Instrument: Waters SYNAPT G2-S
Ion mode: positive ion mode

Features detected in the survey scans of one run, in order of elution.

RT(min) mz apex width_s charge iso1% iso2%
4.40 824.109 1.2e4 38 1 30 -
4.40 130.065 1.1e4 12 - - -
4.40 839.074 9.2e3 47 1 57 15
4.40 243.044 9.2e3 16 - - -
4.40 830.125 8.9e3 59 1 34 -
4.52 664.169 8.6e5 12 1 23 -
4.52 686.151 2.5e5 12 - - -
4.52 351.562 3.2e4 12 - - -
4.52 348.070 2.6e4 64 1 14 5
4.52 130.050 1.9e4 16 - - -
4.52 261.129 1.9e4 21 - - -
4.61 417.244 3.2e5 21 - - -
4.61 457.137 1.3e5 12 - - -
4.61 439.100 2.8e4 59 1 23 6
4.67 593.058 3.4e4 17 - - -
4.67 592.807 2.7e4 21 2 85 -
4.67 615.347 1.4e4 17 1 28 -
4.67 528.822 1.3e4 17 - - -
4.67 410.567 1.2e4 17 - - -
4.75 457.110 9.5e3 42 1 26 -
4.90 530.280 1.4e4 43 - - -
4.96 304.175 1.1e5 17 - - -
5.02 675.773 6.7e4 16 2 70 -
5.02 664.782 6.6e4 16 2 71 -
5.02 207.113 4.9e4 16 1 11 -
5.02 687.771 2.3e4 30 2 65 -
5.02 120.081 9.8e3 16 - - -
5.10 261.144 3.6e4 12 - - -
5.10 132.102 1.8e4 12 - - -
5.10 283.126 1.4e4 12 - - -
5.10 246.170 1.1e4 17 - - -
5.10 244.118 1.0e4 12 - - -
5.25 136.062 8.0e4 22 - - -
5.39 622.322 3.0e4 16 - - -
5.39 622.071 2.2e4 21 2 81 -
5.39 829.427 1.1e4 25 - - -
5.39 658.835 1.1e4 25 2 69 -
5.45 279.686 1.6e4 26 2 35 -
5.51 295.093 2.5e4 16 - - -
5.51 246.123 1.6e4 12 - - -
5.51 654.336 1.5e4 21 - - -
5.66 246.170 1.7e4 26 - - -
5.66 511.266 1.1e4 30 2 46 -
5.80 520.280 1.0e4 21 - - -
5.80 493.764 8.8e3 21 2 89 -
5.80 494.015 8.8e3 12 - - -
5.89 622.321 2.3e4 21 - - -
5.89 829.426 1.0e4 12 - - -
5.95 786.161 3.6e4 26 1 32 -
5.95 439.100 2.7e4 35 1 18 -
5.95 348.069 2.3e4 26 - - -
5.95 808.143 2.0e4 26 1 35 -
6.01 654.337 1.4e4 26 - - -
6.01 136.062 1.3e4 30 - - -
6.09 435.204 1.7e4 21 - - -
6.09 684.673 1.3e4 17 3 101 -
6.15 727.708 1.3e4 30 - - -
6.24 457.110 3.1e4 17 - - -
6.24 285.098 1.8e4 56 1 19 -
6.24 479.092 1.7e4 14 - - -
6.44 789.379 1.7e4 17 - - -
6.65 684.673 1.1e4 14 3 109 -
6.73 505.773 9.5e3 26 2 62 -
6.88 789.383 1.3e4 12 - - -
6.88 458.627 9.7e3 21 - - -
6.88 572.782 8.4e3 26 2 91 -
6.94 371.226 2.7e4 17 - - -
6.94 393.208 2.6e4 21 - - -
6.94 777.629 1.9e4 30 2 134 -
6.94 630.723 1.0e4 17 - - -
7.00 777.879 2.9e4 30 2 49 -
7.00 630.924 9.4e3 17 - - -
7.23 234.149 2.0e4 17 - - -
7.23 419.231 1.1e4 30 - - -
7.29 605.307 4.8e4 17 - - -
7.29 627.287 1.2e4 17 - - -
7.38 758.968 6.7e4 25 - - -
7.38 758.767 6.4e4 25 1 11 -
7.38 759.168 5.1e4 30 - - -
7.38 758.567 3.5e4 25 1 41 -
7.38 759.369 3.1e4 30 1 7 -
7.44 509.265 8.4e3 25 - - -
7.50 702.355 8.2e3 51 - - -
7.58 679.206 1.6e5 26 - - -
7.58 709.930 1.6e5 26 - - -
7.58 710.073 1.5e5 26 - - -
7.58 710.217 1.2e5 26 - - -
7.58 709.787 1.2e5 26 1 6 -
7.58 792.239 8.2e4 26 - - -
7.58 828.085 7.6e4 26 - - -
7.58 594.306 7.3e4 39 - - -
7.58 710.359 6.9e4 26 1 4 -
7.58 827.918 5.5e4 26 3 125 -
7.58 828.419 5.4e4 26 - - -
7.58 678.776 5.3e4 26 - - -
7.58 709.643 5.1e4 26 - - -
7.58 594.180 4.7e4 26 - - -
7.58 621.316 4.4e4 14 - - -
7.58 710.503 3.9e4 26 - - -
7.58 621.440 3.8e4 26 - - -
7.58 478.234 3.6e4 18 2 60 -
7.58 679.635 3.5e4 26 - - -
7.58 478.484 3.3e4 14 - - -
7.58 671.060 3.1e4 23 - - -
7.58 670.917 3.1e4 23 - - -
7.58 621.190 3.1e4 30 - - -
7.58 791.737 2.7e4 23 - - -
7.58 621.565 2.7e4 26 - - -
7.58 670.773 2.7e4 26 - - -
7.58 671.204 2.4e4 34 - - -
7.58 637.643 2.3e4 14 - - -
7.58 695.067 2.3e4 26 - - -
7.58 546.620 2.2e4 23 3 56 -
7.58 546.788 2.1e4 23 - - -
7.58 594.055 2.1e4 23 - - -
7.58 695.210 2.0e4 23 - - -
7.58 695.352 1.9e4 26 - - -
7.58 828.752 1.9e4 23 - - -
7.58 619.317 1.9e4 30 - - -
7.58 694.924 1.8e4 23 - - -
7.58 619.191 1.6e4 18 - - -
7.58 671.346 1.6e4 42 - - -
7.58 619.065 1.6e4 30 - - -
7.58 621.064 1.4e4 23 - - -
7.58 594.806 1.4e4 23 - - -
7.58 642.619 1.4e4 23 - - -
7.58 780.386 1.4e4 18 - - -
7.58 546.453 1.1e4 23 2 108 -
7.58 621.815 1.1e4 26 - - -
7.58 668.339 1.1e4 34 - - -
7.58 642.191 1.1e4 23 - - -
7.58 641.314 9.7e3 18 1 57 -
7.58 551.454 9.7e3 23 - - -
7.58 562.292 9.2e3 30 - - -
7.65 642.331 2.0e4 37 - - -
7.65 587.305 1.5e4 26 - - -
7.65 689.350 1.2e4 26 - - -
7.73 551.286 1.1e4 30 3 73 -
7.79 660.769 1.7e5 23 - - -
7.79 679.062 1.7e5 26 - - -
7.79 660.912 1.6e5 23 - - -
7.79 660.625 1.4e5 23 1 7 -
7.79 678.919 1.3e5 26 - - -
7.79 679.349 1.2e5 39 - - -
7.79 661.055 1.1e5 23 - - -
7.79 770.729 9.1e4 23 - - -
7.79 792.072 8.4e4 26 - - -
7.79 578.298 7.3e4 23 1 3 8
7.79 770.562 7.0e4 23 3 116 -
7.79 791.905 6.9e4 26 2 85 -
7.79 679.492 6.8e4 26 - - -
7.79 578.424 6.8e4 23 - - -
7.79 661.198 6.7e4 26 - - -
7.79 594.431 5.9e4 26 - - -
7.79 660.483 5.8e4 23 1 25 -
7.79 771.063 5.7e4 23 - - -
7.79 578.173 5.4e4 23 2 48 -
7.79 578.549 4.7e4 23 - - -
7.79 661.341 4.4e4 30 - - -
7.79 594.556 4.3e4 26 - - -
7.79 621.313 4.1e4 12 - - -
7.79 792.573 3.4e4 26 - - -
7.79 770.395 3.4e4 23 1 56 -
7.79 565.600 2.8e4 21 3 118 -
7.79 578.048 2.6e4 23 - - -
7.79 594.681 2.5e4 23 - - -
7.79 792.739 1.8e4 23 - - -
7.79 578.800 1.6e4 23 - - -
7.79 658.836 1.4e4 26 2 81 -
7.79 592.930 1.4e4 21 - - -
7.79 642.476 1.4e4 23 - - -
7.79 587.178 1.3e4 23 - - -
7.79 592.805 1.0e4 16 2 67 -
7.79 565.794 8.4e3 16 - - -
7.88 236.125 4.7e4 12 - - -
7.88 641.306 1.0e4 30 - - -
7.94 677.489 1.1e4 21 - - -
7.94 677.345 9.0e3 25 - - -
7.94 566.047 8.6e3 16 - - -
8.08 777.880 3.2e4 12 2 57 -
8.08 688.018 1.9e4 17 - - -
8.14 758.967 2.0e5 17 - - -
8.14 758.767 1.7e5 17 - - -
8.14 759.167 1.7e5 21 - - -
8.14 759.367 1.0e5 21 - - -
8.14 758.568 7.3e4 17 - - -
8.14 759.567 5.7e4 17 - - -
8.23 793.372 1.0e4 30 - - -
8.29 538.779 2.0e4 26 - - -
8.50 797.403 1.8e4 26 - - -
8.58 619.336 1.9e4 16 - - -
8.58 747.375 8.9e3 21 - - -
8.73 848.399 1.6e4 33 - - -
8.79 779.387 1.7e4 17 1 56 16
8.99 273.167 1.1e4 21 - - -
9.08 750.397 8.7e3 26 - - -
9.28 752.362 1.3e4 26 - - -
9.49 609.310 3.4e4 34 - - -
9.58 651.352 1.8e4 38 - - -
9.58 696.353 1.1e4 12 - - -
9.72 808.894 6.1e4 18 - - -
9.72 839.404 4.3e4 22 - - -
9.72 799.382 4.1e4 27 3 75 -
9.72 763.366 3.9e4 22 - - -
9.72 808.643 3.8e4 18 - - -
9.72 783.375 2.1e4 40 - - -
9.72 699.879 1.6e4 18 - - -
9.72 793.593 1.5e4 18 - - -
9.72 834.414 1.3e4 18 - - -
9.72 845.416 1.1e4 31 - - -
9.72 841.402 1.1e4 35 - - -
9.72 762.369 1.0e4 36 - - -
9.72 797.436 9.9e3 22 - - -
9.72 767.382 9.9e3 13 - - -
9.72 735.401 9.3e3 27 - - -
9.72 834.254 8.6e3 18 - - -
9.72 800.396 8.4e3 49 - - -
9.79 808.744 4.7e4 26 - - -
9.79 835.201 3.6e4 18 - - -
9.79 835.148 3.4e4 18 - - -
9.79 835.094 3.1e4 18 - - -
9.79 730.176 2.8e4 26 - - -
9.79 835.361 2.7e4 18 - - -
9.79 835.464 2.4e4 18 - - -
9.79 756.129 2.1e4 27 - - -
9.79 756.384 1.8e4 22 - - -
9.79 832.398 1.6e4 45 2 72 -
9.79 783.618 1.5e4 18 - - -
9.79 793.542 1.3e4 18 - - -
9.79 793.495 1.2e4 27 - - -
9.79 803.395 1.1e4 47 - - -
9.79 730.358 1.1e4 31 - - -
9.79 785.391 1.1e4 36 - - -
9.79 842.100 9.4e3 31 - - -
9.88 807.387 8.9e3 31 - - -
9.94 763.550 1.8e4 31 - - -
9.94 783.873 1.1e4 26 - - -
10.01 746.380 1.9e5 13 - - -
10.01 746.296 1.8e5 13 - - -
10.01 814.142 1.7e5 13 - - -
10.01 814.233 1.6e5 13 - - -
10.01 814.051 1.5e5 13 - - -
10.01 746.213 1.4e5 13 3 113 -
10.01 814.325 1.3e5 13 - - -
10.01 746.631 1.2e5 13 - - -
10.01 813.960 1.1e5 13 - - -
10.01 689.044 1.1e5 13 - - -
10.01 688.967 1.0e5 13 - - -
10.01 814.415 9.8e4 13 - - -
10.01 746.130 9.0e4 13 3 203 -
10.01 746.714 7.7e4 13 - - -
10.01 813.869 7.5e4 13 - - -
10.01 769.328 6.9e4 13 - - -
10.01 705.051 6.9e4 26 - - -
10.01 845.861 4.4e4 13 2 63 -
10.01 764.801 4.2e4 22 - - -
10.01 764.657 3.8e4 17 - - -
10.01 769.512 3.7e4 17 - - -
10.01 764.944 3.5e4 22 - - -
10.01 846.260 3.5e4 22 - - -
10.01 768.872 2.2e4 22 - - -
10.01 765.231 1.8e4 13 - - -
10.01 755.044 9.5e3 27 - - -
10.01 713.358 8.9e3 31 - - -
10.01 812.404 8.2e3 26 - - -
10.09 848.711 2.8e4 14 - - -
10.09 848.557 2.8e4 14 - - -
10.09 848.635 2.6e4 14 - - -
10.09 848.404 2.1e4 36 - - -
10.09 848.941 1.2e4 38 - - -
10.09 827.405 9.8e3 54 - - -
10.16 835.411 5.0e4 22 - - -
10.16 835.521 3.8e4 14 - - -
10.16 835.631 3.3e4 22 - - -
10.16 842.909 8.3e3 43 - - -
10.31 842.247 2.4e4 22 - - -
10.39 596.296 5.9e4 16 1 36 -
10.39 618.278 3.3e4 13 - - -
10.39 762.403 2.6e4 18 - - -
10.39 761.567 1.7e4 16 - - -
10.39 814.609 1.5e4 13 - - -
10.52 480.275 4.9e5 16 - - -
10.52 462.264 3.5e5 13 1 26 -
10.52 498.285 6.0e4 16 - - -
10.52 337.251 5.5e4 13 - - -
10.52 355.261 2.5e4 16 - - -
10.60 496.270 2.5e5 14 - - -
10.60 478.259 1.3e5 18 1 26 -
10.60 536.261 1.2e5 18 - - -
10.60 460.249 6.9e4 18 1 26 -
10.60 335.235 3.0e4 21 - - -
10.66 822.429 1.6e4 18 - - -
10.66 820.051 9.5e3 18 - - -
10.81 464.280 2.3e5 27 - - -
10.90 462.265 5.3e6 13 1 31 -
10.90 480.275 8.7e5 16 1 25 -
10.90 337.252 7.2e5 13 - - -
10.90 538.278 5.9e5 13 1 27 -
10.90 520.267 1.6e5 25 1 26 -
10.90 554.249 8.8e4 13 - - -
10.90 126.022 3.2e4 21 - - -
10.96 560.259 1.2e5 18 1 25 -
10.96 673.226 2.1e4 30 1 30 -
10.96 576.233 1.5e4 18 - - -
11.11 471.307 2.5e4 18 - - -
11.11 453.297 2.0e4 21 - - -
11.11 671.336 1.6e4 26 - - -
11.11 542.249 1.4e4 30 - - -
11.17 511.300 8.1e4 14 - - -
11.17 489.317 3.8e4 18 - - -
11.17 491.331 9.0e3 26 - - -
11.25 355.262 3.6e5 13 - - -
11.25 431.275 2.9e5 25 - - -
11.25 353.246 3.1e4 25 - - -
11.25 159.117 1.4e4 23 - - -
11.25 391.207 1.2e4 26 - - -
11.25 411.323 1.1e4 25 - - -
11.31 441.149 4.7e4 18 - - -
11.31 429.259 3.1e4 21 - - -
11.40 301.215 4.4e4 16 - - -
11.40 473.322 1.8e4 30 - - -
11.46 437.302 5.6e4 26 - - -
11.46 439.318 2.0e4 17 - - -
11.46 393.313 1.6e4 30 - - -
11.46 399.324 1.5e4 25 1 29 -
11.46 371.257 1.2e4 44 - - -
11.46 417.334 1.2e4 26 - - -
11.46 457.327 1.1e4 21 - - -
11.46 475.336 1.1e4 39 - - -
11.46 389.267 9.4e3 30 - - -
11.46 467.313 9.1e3 17 - - -
11.46 421.307 9.0e3 26 - - -
11.46 425.302 8.5e3 17 - - -
11.52 240.232 8.5e5 12 - - -
11.52 464.281 8.5e5 16 1 26 7
11.52 355.262 4.2e5 16 - - -
11.52 522.283 1.4e5 16 1 26 -
11.52 544.265 6.6e4 30 1 26 -
11.52 482.290 4.4e4 16 - - -
11.52 504.272 3.5e4 47 - - -
11.52 425.155 3.3e4 12 - - -
11.52 538.251 2.9e4 21 - - -
11.52 339.267 2.5e4 16 - - -
11.52 337.251 2.2e4 16 - - -
11.52 839.561 1.3e4 30 - - -
11.52 560.239 1.1e4 17 - - -
11.52 556.219 1.0e4 12 - - -
11.52 381.313 9.3e3 35 - - -
11.61 244.263 2.7e4 26 - - -
11.61 615.349 1.5e4 35 1 41 50
11.61 495.305 1.5e4 34 - - -
11.61 655.341 1.1e4 22 - - -
11.61 558.313 1.0e4 17 1 34 -
11.67 105.070 5.6e4 17 - - -
11.81 839.457 5.2e4 17 1 11 -
11.81 839.657 4.4e4 17 - - -
11.81 839.257 4.1e4 17 1 24 -
11.81 839.858 3.0e4 17 - - -
11.81 633.354 2.7e4 17 - - -
11.81 370.294 2.4e4 21 - - -
11.81 840.059 2.0e4 21 - - -
11.81 839.055 1.8e4 17 - - -
11.81 505.271 1.7e4 25 - - -
11.81 413.303 1.1e4 39 - - -
11.81 429.297 9.7e3 14 - - -
11.81 606.313 9.0e3 21 - - -
11.81 843.856 8.6e3 17 - - -
11.81 445.292 8.6e3 17 - - -
11.90 389.192 4.7e4 16 - - -
11.90 395.329 3.6e4 16 - - -
11.90 475.138 3.3e4 33 1 35 15
11.90 413.339 2.3e4 16 - - -
11.90 359.218 2.3e4 16 - - -
11.90 471.342 1.5e4 25 - - -
11.90 377.319 1.4e4 12 - - -
11.90 584.329 1.0e4 30 1 50 -
11.90 453.332 1.0e4 16 1 35 -
11.90 534.315 8.3e3 34 - - -
11.96 634.312 1.3e5 12 - - -
11.96 441.338 6.7e4 33 - - -
11.96 397.309 1.0e4 35 - - -
11.96 797.524 8.3e3 39 1 36 -
12.02 119.086 3.6e5 16 - - -
12.02 316.320 6.0e4 16 - - -
12.02 337.234 2.6e4 12 - - -
12.02 133.065 1.8e4 16 - - -
12.02 279.231 1.6e4 16 - - -
12.02 212.970 1.2e4 44 - - -
12.02 397.198 1.1e4 12 - - -
12.10 268.263 5.0e5 17 - - -
12.10 341.304 1.6e4 47 1 23 -
12.10 583.321 1.4e4 44 - - -
12.10 623.314 1.4e4 44 1 32 -
12.10 492.306 1.1e4 26 - - -
12.10 279.093 9.0e3 77 1 20 -
12.16 780.549 1.3e5 46 1 43 -
12.16 385.234 6.9e4 21 - - -
12.16 361.233 4.1e4 26 - - -
12.16 778.532 2.5e4 47 - - -
12.16 327.231 2.1e4 21 - - -
